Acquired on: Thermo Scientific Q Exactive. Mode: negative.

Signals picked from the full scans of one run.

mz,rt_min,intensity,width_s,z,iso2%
125.900,11.27,4.2e5,4,-,-
91.031,11.27,1.1e6,3,-,-
75.009,11.28,8.9e5,1,-,-
106.041,11.28,4.3e5,3,-,-
76.039,11.28,3.2e5,28,-,-
215.033,11.29,4.4e5,31,-,-
75.009,11.29,8.6e5,2,-,-
207.058,11.29,3.4e5,51,-,-
122.045,11.30,8.2e5,32,-,-
125.900,11.30,4.3e5,2,-,-
74.044,11.30,2.9e5,15,-,-
94.039,11.30,2.3e5,20,-,-
100.031,11.31,1.2e6,9,-,-
245.220,11.31,9.6e5,23,-,-
165.040,11.31,9.6e5,42,-,-
166.062,11.31,1.3e6,32,-,-
219.046,11.32,2.1e5,30,-,-
73.029,11.32,1.6e6,23,-,-
143.024,11.32,1.3e6,47,-,-
75.009,11.32,9.1e5,1,-,-
156.027,11.32,5.9e5,44,-,-
145.030,11.32,3.6e5,14,-,-
174.041,11.32,2.8e5,6,-,-
225.054,11.32,2.6e5,34,-,-
77.015,11.32,2.5e5,54,-,-
326.097,11.32,2.2e5,35,-,-
247.102,11.33,1.6e6,33,-,-
100.031,11.33,1.4e6,3,-,-
110.045,11.33,2.5e5,26,-,-
250.076,11.33,6.2e5,49,-,-
125.900,11.33,4.3e5,1,-,-
189.076,11.33,3.4e5,8,-,-
233.103,11.33,2.8e5,6,-,-
179.056,11.34,1.3e6,35,-,-
245.217,11.34,7.9e5,8,-,-
102.046,11.34,2.7e5,30,-,-
73.020,11.34,6.7e5,18,-,-
191.020,11.34,3.9e5,47,-,-
92.062,11.35,4.7e5,7,-,-
222.047,11.35,1.5e6,39,-,-
316.171,11.35,3.3e5,30,-,-
125.900,11.36,4.8e5,2,-,-
116.973,11.36,3.4e5,5,-,-
117.929,11.36,3.0e5,33,-,-
231.082,11.36,7.2e5,32,-,-
135.048,11.36,2.7e5,30,-,-
239.077,11.37,6.9e5,33,-,-
247.947,11.37,3.1e5,19,-,-
431.181,11.37,1.1e6,25,-,-
117.038,11.38,1.4e6,33,-,-
183.070,11.38,1.2e6,30,-,-
104.035,11.38,5.6e5,30,-,-
377.147,11.38,5.3e5,37,-,-
125.900,11.38,4.7e5,3,-,-
118.000,11.38,3.0e5,11,-,-
74.003,11.38,2.7e5,4,-,-
91.031,11.39,1.2e6,8,-,-
75.009,11.39,9.6e5,2,-,-
373.164,11.39,5.6e5,27,-,-
365.139,11.39,3.7e5,25,-,-
565.229,11.39,1.7e6,33,-,-
267.079,11.39,1.2e6,44,-,-
453.163,11.39,4.3e5,35,-,-
381.150,11.39,4.0e5,33,-,-
369.153,11.39,3.3e5,26,-,-
309.132,11.39,2.8e5,28,-,-
87.009,11.40,7.2e5,42,-,-
211.073,11.40,5.2e5,29,-,-
103.022,11.40,3.0e5,31,-,-
117.033,11.40,2.2e5,26,-,-
186.080,11.40,3.7e5,28,-,-
119.026,11.41,1.2e6,6,1,-
86.000,11.41,7.9e5,1,-,-
131.044,11.41,7.5e5,25,-,-
223.056,11.41,5.6e5,11,-,-
248.197,11.41,3.2e5,17,-,-
100.031,11.41,1.2e6,12,-,-
148.052,11.41,7.6e5,23,-,-
221.159,11.41,5.8e5,19,-,-
243.091,11.41,3.5e5,28,-,-
75.008,11.42,9.4e5,1,-,-
75.000,11.42,7.4e5,2,-,-
92.006,11.42,5.0e5,10,-,-
153.059,11.42,2.3e5,21,-,-
184.981,11.42,5.9e5,1,-,-
393.142,11.43,4.8e5,40,-,-
231.098,11.43,2.5e5,8,-,-
185.155,11.43,1.7e6,9,-,-
242.052,11.43,2.4e5,46,-,-
86.000,11.44,8.1e5,2,-,-
106.041,11.44,2.8e5,2,-,-
184.998,11.44,1.6e6,5,-,-
75.009,11.44,9.1e5,2,-,-
247.944,11.45,2.4e5,16,-,-
193.035,11.46,1.4e6,32,1,-
378.141,11.46,1.2e6,32,-,-
118.023,11.46,1.1e6,4,-,-
244.972,11.46,7.5e5,5,-,-
185.171,11.46,5.9e5,1,-,-
564.229,11.46,5.9e5,34,-,-
212.093,11.46,5.6e5,9,-,-
373.126,11.46,2.6e5,33,-,-
117.075,11.46,7.3e5,48,-,-
125.900,11.46,5.4e5,4,-,-
248.199,11.46,2.3e5,7,-,-
289.050,11.46,2.3e5,45,-,-
75.009,11.47,9.3e5,4,-,-
174.037,11.47,3.1e5,39,-,-
91.031,11.47,1.2e6,3,-,-
185.174,11.47,5.2e5,3,-,-
245.246,11.47,2.5e5,3,-,-
131.091,11.48,7.9e5,11,1,-
116.973,11.48,3.6e5,6,-,-
256.083,11.48,2.1e5,8,-,-
131.035,11.48,5.0e5,5,-,-
183.061,11.48,3.1e5,34,-,-
103.040,11.48,3.0e5,45,-,-
123.005,11.48,2.1e5,23,-,-
245.223,11.49,7.0e5,4,-,-
131.044,11.49,6.8e5,2,-,-
75.000,11.49,6.6e5,3,-,-
148.052,11.49,6.3e5,11,-,-
125.900,11.49,4.4e5,1,-,-
158.939,11.49,3.4e5,31,-,-
148.033,11.49,2.8e5,11,-,-
232.083,11.50,3.2e5,6,-,-
99.009,11.50,3.0e5,6,-,-
86.000,11.51,9.6e5,4,-,-
131.044,11.51,5.7e5,4,-,-
212.068,11.51,2.2e5,29,-,-
119.017,11.51,7.5e5,4,-,-
249.069,11.52,2.4e5,43,-,-
152.056,11.52,2.2e5,32,-,-
245.219,11.52,8.0e5,2,-,-
221.157,11.52,4.5e5,7,-,-
244.951,11.52,2.5e5,6,-,-
75.009,11.53,9.3e5,2,-,-
101.024,11.53,6.4e5,328,-,-
275.114,11.53,6.4e5,10,1,-
129.019,11.53,5.8e5,12,-,-
184.995,11.54,1.4e6,4,-,-
244.974,11.54,6.8e5,7,-,-
134.895,11.55,1.3e6,2,-,-
220.948,11.55,6.5e5,5,-,-
116.973,11.55,4.9e5,4,-,-
288.109,11.55,3.6e5,7,-,-
221.161,11.55,2.8e5,2,-,-
222.943,11.55,2.1e5,3,-,-
75.009,11.55,9.1e5,1,-,-
245.224,11.55,3.0e5,3,-,-
87.009,11.56,6.2e5,4,-,-
131.035,11.56,4.3e5,28,-,-
185.171,11.57,3.7e5,2,-,-
304.061,11.58,8.4e5,14,-,-
131.044,11.58,5.0e5,6,-,-
184.998,11.59,7.6e5,5,-,-
244.978,11.59,3.6e5,5,-,-
184.982,11.60,3.1e5,3,-,-
244.971,11.60,3.0e5,3,-,-
185.159,11.61,8.7e5,3,-,-
106.041,11.61,5.8e5,1,-,-
221.160,11.61,2.7e5,2,-,-
114.056,11.61,2.5e5,21,-,-
220.951,11.61,2.4e5,5,-,-
116.973,11.62,3.6e5,50,-,-
245.217,11.62,2.5e5,2,-,-
134.895,11.63,6.8e5,2,-,-
148.044,11.64,4.1e5,41,-,-
174.041,11.66,2.2e5,8,-,-
247.082,11.67,3.1e5,51,-,-
141.070,11.67,2.2e5,9,-,-
106.041,11.67,4.5e5,2,-,-
156.030,11.67,2.7e5,7,-,-
223.020,11.69,2.4e5,73,-,-
233.103,11.70,2.4e5,8,-,-
140.964,11.71,2.1e5,2,-,-
103.040,11.71,2.4e5,2,-,-
185.159,11.71,2.3e5,3,-,-
308.099,11.74,2.6e5,28,-,-
359.125,11.76,2.8e5,12,1,-
140.964,11.76,2.2e5,4,-,-
179.038,11.79,8.3e5,65,-,-
114.936,11.80,8.4e5,20,-,-
103.040,11.83,2.3e5,5,-,-
784.150,11.83,6.5e5,10,1,9
232.083,11.85,3.1e5,8,-,-
391.572,11.86,2.6e5,8,2,-
189.041,11.88,4.5e5,21,-,-
286.124,11.90,2.5e5,13,-,-
288.109,11.92,2.9e5,8,1,-
152.002,11.95,4.0e5,26,-,-
135.021,11.95,2.9e5,6,-,-
114.936,11.95,9.3e5,8,-,-
135.021,11.98,4.4e5,2,-,-
172.958,12.02,2.3e5,56,-,-
296.942,12.03,8.2e5,26,1,-
96.970,12.04,1.0e6,67,-,-
98.967,12.04,3.5e5,68,-,-
106.041,12.04,3.2e5,2,-,-
205.072,12.06,7.4e5,14,-,-
114.936,12.07,1.1e6,7,-,-
664.118,12.09,2.5e5,9,-,-
140.964,12.12,2.1e5,1,-,-
191.056,12.14,2.7e5,44,-,-
179.038,12.17,7.8e5,7,-,-
140.964,12.17,2.1e5,3,-,-
296.952,12.18,1.1e6,16,1,48
141.070,12.20,2.1e5,2,-,-
140.964,12.22,2.2e5,3,-,-
320.092,12.22,1.6e6,14,1,5
177.040,12.22,3.8e5,24,1,-
179.038,12.23,7.9e5,7,-,-
141.070,12.24,2.1e5,2,-,-
347.103,12.25,2.8e5,16,-,-
235.954,12.25,2.8e5,44,-,-
181.010,12.31,4.0e5,46,-,-
100.986,12.33,2.2e5,76,-,-
262.093,12.36,2.6e5,9,-,-
118.014,12.36,2.4e5,18,-,-
86.000,12.37,1.5e6,117,-,-
148.053,12.39,8.0e5,3,-,-
199.056,12.40,5.2e5,22,-,-
148.053,12.42,1.3e6,2,-,-
106.041,12.44,4.5e5,1,-,-
133.064,12.44,2.4e5,4,-,-
118.092,12.44,2.4e5,1,-,-
203.029,12.44,2.3e5,21,-,-
179.038,12.45,7.9e5,18,-,-
132.965,12.46,2.6e5,4,-,-
116.935,12.49,9.4e5,43,-,-
132.868,12.49,3.1e5,19,-,-
127.897,12.51,8.2e5,25,-,-
106.041,12.54,5.8e5,1,-,-
118.010,12.54,5.1e5,5,-,-
304.135,12.55,2.9e5,19,-,-
145.989,12.57,2.1e5,2,-,-
118.091,12.57,5.8e5,2,-,-
133.063,12.57,3.2e5,1,-,-
146.101,12.57,2.3e5,2,-,-
106.041,12.58,3.7e5,1,-,-
118.001,12.58,2.1e5,12,-,-
118.011,12.59,6.0e5,2,-,-
132.966,12.59,3.1e5,2,-,-
145.990,12.59,2.3e5,2,-,-
118.014,12.61,4.1e5,16,-,-
200.054,12.61,1.2e6,29,-,-
74.025,12.63,1.1e6,11,1,-
259.091,12.63,2.9e5,16,-,-
202.033,12.64,2.7e5,23,-,-
221.067,12.64,2.6e5,1,-,-
158.043,12.64,3.9e5,26,-,-
114.936,12.65,1.4e6,3,-,-
74.025,12.67,1.2e6,6,-,-
112.986,12.68,7.4e5,314,-,-
106.041,12.68,8.7e5,1,-,-
120.055,12.68,2.8e5,26,-,-
146.102,12.69,4.4e5,7,-,-
144.067,12.69,4.4e5,37,-,-
133.063,12.69,3.6e5,9,-,-
72.009,12.70,5.9e5,26,-,-
91.050,12.70,3.6e5,20,-,-
118.010,12.70,6.1e5,3,-,-
145.989,12.70,5.0e5,2,-,-
231.023,12.70,3.7e5,23,-,-
287.086,12.70,2.3e5,19,-,-
294.013,12.72,2.5e5,27,-,-
118.002,12.72,2.1e5,12,-,-
146.103,12.72,6.6e5,7,-,-
88.040,12.72,6.1e5,31,-,-
118.092,12.72,5.9e5,7,-,-
168.028,12.74,1.2e6,13,1,16
315.081,12.74,3.8e5,8,-,-
71.014,12.74,2.3e5,76,-,-
175.036,12.75,4.8e5,7,-,-
209.042,12.75,2.5e5,12,-,-
118.014,12.75,5.0e5,13,-,-
245.971,12.75,2.6e5,12,-,-
105.066,12.76,3.2e5,10,-,-
228.049,12.76,5.7e5,11,1,21
118.011,12.76,5.5e5,3,-,-
132.966,12.76,4.1e5,3,-,-
106.041,12.76,2.1e5,2,-,-
131.045,12.77,3.1e5,10,-,-
308.082,12.77,7.6e5,19,-,-
193.065,12.77,2.9e5,7,-,-
100.040,12.77,2.5e5,29,-,-
403.556,12.78,1.6e6,10,-,-
104.063,12.78,7.2e5,10,-,-
613.161,12.78,3.3e5,9,1,-
406.002,12.78,2.3e5,14,-,-
475.112,12.78,2.2e5,11,1,-
328.059,12.80,1.7e6,26,-,-
117.010,12.80,3.2e5,46,-,-
404.057,12.80,4.8e5,9,2,-
808.118,12.81,2.3e5,9,-,-
140.964,12.82,2.1e5,6,-,-
304.061,12.82,8.2e5,26,-,-
133.064,12.82,4.1e5,7,-,-
141.070,12.83,2.1e5,4,-,-
118.010,12.84,5.9e5,11,-,-
132.965,12.84,4.1e5,7,-,-
305.906,12.84,3.2e5,3,-,-
173.057,12.85,6.2e5,8,-,-
312.937,12.88,2.4e5,11,-,-
133.062,12.89,4.0e5,2,1,-
148.033,12.89,3.8e5,46,-,-
114.936,12.90,9.9e5,3,-,-
137.028,12.90,2.3e5,49,-,-
279.035,12.90,2.3e5,25,-,-
328.080,12.91,2.1e5,7,-,-
179.038,12.91,7.8e5,18,-,-
115.921,12.91,2.1e5,26,-,-
118.014,12.92,4.9e5,3,-,-
118.010,12.92,3.5e5,2,-,-
563.124,12.92,2.7e5,6,-,-
367.057,12.92,2.7e5,6,-,-
140.963,12.92,2.2e5,7,-,-
217.072,12.92,3.9e5,7,-,-
163.025,12.92,3.1e5,34,-,-
245.067,12.92,2.6e5,8,-,-
203.056,12.93,7.1e5,5,1,-
370.127,12.93,4.6e5,6,-,-
299.025,12.93,3.0e5,23,1,-
236.988,12.93,1.3e6,5,1,19
225.004,12.93,8.3e5,23,-,-
219.051,12.94,3.7e5,24,-,-
235.992,12.94,3.6e5,4,-,-
239.998,12.94,3.5e5,5,-,-
118.092,12.94,3.2e5,5,-,-
116.007,12.94,2.1e5,46,-,-
87.009,12.95,7.8e5,325,-,-
305.045,12.95,4.8e5,20,-,-
141.070,12.95,2.2e5,7,-,-
382.551,12.95,9.0e5,9,2,-
179.038,12.95,7.8e5,4,-,-
260.058,12.95,5.3e5,5,-,-
337.035,12.96,2.4e5,4,-,-
96.929,12.96,9.2e5,2,-,-
402.028,12.97,1.2e6,9,1,8
144.078,12.97,6.4e5,4,-,-
147.069,12.97,2.8e5,2,-,-
611.092,12.97,2.2e5,7,-,-
96.923,12.98,5.8e5,4,-,-
160.061,12.99,1.7e6,10,1,-
612.095,12.99,1.3e6,8,1,-
305.544,12.99,3.1e5,8,-,-
609.084,12.99,2.8e5,7,1,-
302.534,12.99,1.1e6,8,2,-
216.909,13.00,1.6e6,8,-,-
114.936,13.00,1.0e6,16,-,-
178.963,13.00,8.9e5,8,-,-
118.942,13.00,8.9e5,9,-,-
241.994,13.00,3.6e5,9,-,-
79.957,13.00,2.7e5,7,-,-
97.959,13.00,1.2e6,6,-,-
88.988,13.00,1.1e6,18,-,-
259.839,13.00,6.2e5,4,-,-
195.927,13.00,4.9e5,4,-,-
176.917,13.00,2.4e5,4,-,-
174.937,13.01,1.2e6,8,-,-
144.078,13.01,8.9e5,8,1,-
196.885,13.01,8.3e5,6,-,-
293.019,13.01,7.1e5,8,-,-
133.064,13.01,2.9e5,6,-,-
99.926,13.01,2.3e5,28,-,-
134.037,13.04,5.5e5,6,-,-
252.915,13.04,5.5e5,9,-,-
244.113,13.04,4.6e5,236,-,-
535.037,13.04,4.5e5,7,-,-
132.966,13.04,3.5e5,9,-,-
117.929,13.04,2.8e5,45,-,-
140.964,13.04,2.4e5,13,-,-
132.900,13.04,2.3e5,13,-,-
136.892,13.06,1.4e6,17,-,-
176.019,13.06,1.2e6,9,-,-
203.056,13.06,7.3e5,8,-,-
85.029,13.06,5.8e5,10,-,-
111.009,13.06,4.7e5,10,-,-
135.895,13.06,4.6e5,20,-,-
272.089,13.06,4.2e5,13,-,-
419.055,13.06,3.8e5,7,-,-
353.078,13.06,2.3e5,9,-,-
145.006,13.06,2.1e5,10,-,-
122.025,13.09,1.3e6,33,1,-
236.988,13.09,8.3e5,10,-,-
127.051,13.09,7.5e5,12,1,-
189.041,13.09,7.4e5,12,1,-
132.868,13.09,6.4e5,10,-,-
148.072,13.09,6.0e5,12,-,-
227.065,13.09,4.1e5,12,-,-
156.028,13.09,3.7e5,12,-,-
103.040,13.09,3.7e5,252,-,-
299.025,13.09,3.6e5,12,-,-
247.094,13.09,3.2e5,10,-,-
134.865,13.09,3.1e5,12,-,-
239.998,13.09,2.6e5,10,-,-
258.039,13.09,2.2e5,10,-,-
613.141,13.12,1.4e6,8,1,-
570.065,13.12,8.5e5,8,-,-
157.014,13.12,3.9e5,10,-,-
